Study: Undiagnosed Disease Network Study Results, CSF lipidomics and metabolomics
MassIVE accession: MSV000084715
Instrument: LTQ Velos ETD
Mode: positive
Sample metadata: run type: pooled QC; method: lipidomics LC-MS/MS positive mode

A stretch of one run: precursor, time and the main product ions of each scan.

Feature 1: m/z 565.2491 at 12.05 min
509.2084 : 999, 335.1909 : 188, 271.2149 : 103, 453.1670 : 68, 279.1216 : 52, 241.2024 : 39, 215.1342 : 35, 547.2182 : 24, 159.0615 : 15, 243.2921 : 12, 461.4565 : 12

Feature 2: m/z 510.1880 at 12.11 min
237.0800 : 999, 239.0765 : 784, 238.0805 : 338, 510.1895 : 313, 223.0526 : 304, 454.1272 : 257, 224.0558 : 232, 280.1185 : 85, 453.1255 : 58, 279.1153 : 57, 398.0648 : 56, 241.0632 : 33, 313.0975 : 32, 298.1305 : 25, 297.1242 : 22, 163.0611 : 21, 242.0667 : 17, 158.0823 : 12, 231.2652 : 12, 276.8326 : 12, 368.2202 : 12, 227.8887 : 11

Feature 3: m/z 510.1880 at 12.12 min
461.0899 : 999, 454.1092 : 234, 237.0527 : 129, 239.0287 : 112, 238.0389 : 51, 453.0202 : 43, 460.1629 : 38, 493.3311 : 25, 313.0375 : 18, 224.0165 : 16, 459.1625 : 16, 280.1562 : 15, 223.0042 : 12, 398.1125 : 11

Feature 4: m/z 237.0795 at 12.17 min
219.0778 : 999, 179.1171 : 320, 177.1143 : 121, 191.1952 : 81, 109.0962 : 70, 180.9678 : 67, 219.9666 : 61, 209.1688 : 55, 161.1897 : 52, 195.2510 : 52, 123.1622 : 46, 125.1472 : 46, 201.2510 : 45, 152.1451 : 41, 192.9966 : 37, 149.1502 : 36, 205.2333 : 33, 153.1222 : 32, 159.1093 : 28, 121.0328 : 23, 127.0894 : 22, 173.0978 : 21, 135.1151 : 21, 196.0738 : 19, 171.1870 : 18, 113.1012 : 16, 155.1922 : 15, 139.1248 : 15, 165.1702 : 14, 220.7867 : 11

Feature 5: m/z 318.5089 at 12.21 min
301.1705 : 999, 111.1483 : 815, 127.1277 : 497, 157.1966 : 442, 258.2618 : 256, 300.3121 : 237, 169.1393 : 226, 109.1027 : 184, 203.1520 : 118, 143.1619 : 110, 260.1560 : 107, 260.9846 : 101, 259.1139 : 88, 299.0393 : 80, 237.1441 : 77, 125.1457 : 74, 231.2218 : 71, 91.1203 : 60, 133.1626 : 59, 197.2273 : 55, 129.0854 : 51, 275.2446 : 50, 277.0351 : 47, 230.1911 : 46

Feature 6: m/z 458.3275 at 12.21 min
402.2287 : 999, 346.1662 : 489, 345.1626 : 197, 401.2253 : 173, 248.1287 : 94, 146.0964 : 22, 290.1052 : 21, 289.1001 : 20, 384.2903 : 17, 202.1227 : 16, 156.0809 : 13, 158.0959 : 12, 195.8070 : 10

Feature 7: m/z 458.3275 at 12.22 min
402.2564 : 999, 230.1270 : 329, 203.1141 : 270, 401.2545 : 149, 441.2875 : 121, 156.0907 : 118, 248.1490 : 50, 430.6748 : 50, 346.1669 : 42, 175.1036 : 29, 440.1774 : 27, 345.2624 : 21, 398.3771 : 18, 373.1632 : 16, 449.9366 : 15, 202.1889 : 10, 429.7521 : 10

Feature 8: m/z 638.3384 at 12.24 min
582.3223 : 999, 629.6229 : 791, 621.4030 : 175, 578.3588 : 158, 553.2823 : 119, 581.4130 : 112, 620.4821 : 104, 503.2765 : 103, 386.3980 : 99, 580.3453 : 85, 594.2184 : 64, 575.2789 : 57, 603.3770 : 53, 583.0469 : 49, 526.2585 : 46, 608.1774 : 46, 593.3322 : 44, 630.5186 : 42, 591.9811 : 42, 450.4696 : 41, 367.3525 : 40, 506.4268 : 39, 602.5884 : 38, 494.2857 : 37, 552.4910 : 36, 307.2053 : 36, 595.0954 : 36, 556.1716 : 35, 606.3042 : 34, 577.6951 : 34, 585.6642 : 32, 337.2343 : 32, 341.3765 : 30, 199.1456 : 30, 564.2652 : 29, 592.6507 : 27

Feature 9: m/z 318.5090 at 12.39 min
301.1565 : 999, 157.1124 : 736, 127.1586 : 335, 274.0160 : 255, 97.1234 : 252, 169.1219 : 224, 99.0731 : 188, 243.1319 : 168, 283.0610 : 144, 155.1053 : 132, 236.1960 : 128, 109.1296 : 110, 248.1413 : 100, 258.1386 : 94, 206.2394 : 88, 107.0827 : 86, 301.9050 : 86, 272.1855 : 80, 135.1381 : 80, 231.2493 : 80, 275.1242 : 79, 279.2017 : 77, 153.1126 : 75, 259.1514 : 72, 233.1618 : 72, 112.8649 : 71

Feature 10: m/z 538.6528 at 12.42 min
521.2863 : 999, 520.4153 : 780, 489.4513 : 482, 479.3403 : 387, 453.0567 : 350, 478.3437 : 330, 480.4429 : 309, 505.1534 : 203, 495.0804 : 199, 365.0883 : 137, 532.5693 : 117, 451.0885 : 116, 503.2386 : 113, 407.2519 : 107, 494.0922 : 87, 497.2413 : 85, 506.5723 : 79, 450.3440 : 79, 481.1929 : 79, 293.0681 : 73, 424.6581 : 71, 477.0104 : 71, 389.2733 : 69, 475.0810 : 66, 454.0725 : 62, 502.4059 : 61, 437.3666 : 61, 282.8751 : 60, 350.2779 : 56, 492.5870 : 55, 476.1381 : 54, 237.1314 : 53, 300.1439 : 53, 363.1566 : 52, 381.0475 : 49, 456.4849 : 49

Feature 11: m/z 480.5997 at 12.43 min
122.0968 : 999, 180.1247 : 430, 123.1032 : 108, 167.9941 : 34, 105.0701 : 26, 162.0917 : 15, 181.1283 : 13, 179.1185 : 12, 420.4542 : 11, 107.0730 : 11

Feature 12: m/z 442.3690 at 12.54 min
425.2565 : 999, 424.2933 : 983, 357.1335 : 858, 382.2459 : 629, 383.1771 : 612, 384.3434 : 409, 369.2003 : 363, 433.8030 : 363, 311.3288 : 255, 385.1170 : 253, 407.2634 : 245, 358.1472 : 191, 313.1423 : 187, 398.2469 : 151, 361.0485 : 143, 344.9437 : 142, 195.1070 : 138, 221.1074 : 136, 309.2862 : 134, 406.0794 : 128, 267.2113 : 118, 434.5122 : 111, 319.0458 : 106, 368.2056 : 106, 193.0871 : 100, 425.9797 : 96, 316.3523 : 93, 238.1957 : 91, 396.3579 : 91, 329.2129 : 88, 399.1738 : 87, 379.0841 : 86, 330.2641 : 85, 355.1697 : 84, 279.2011 : 83, 381.2747 : 82
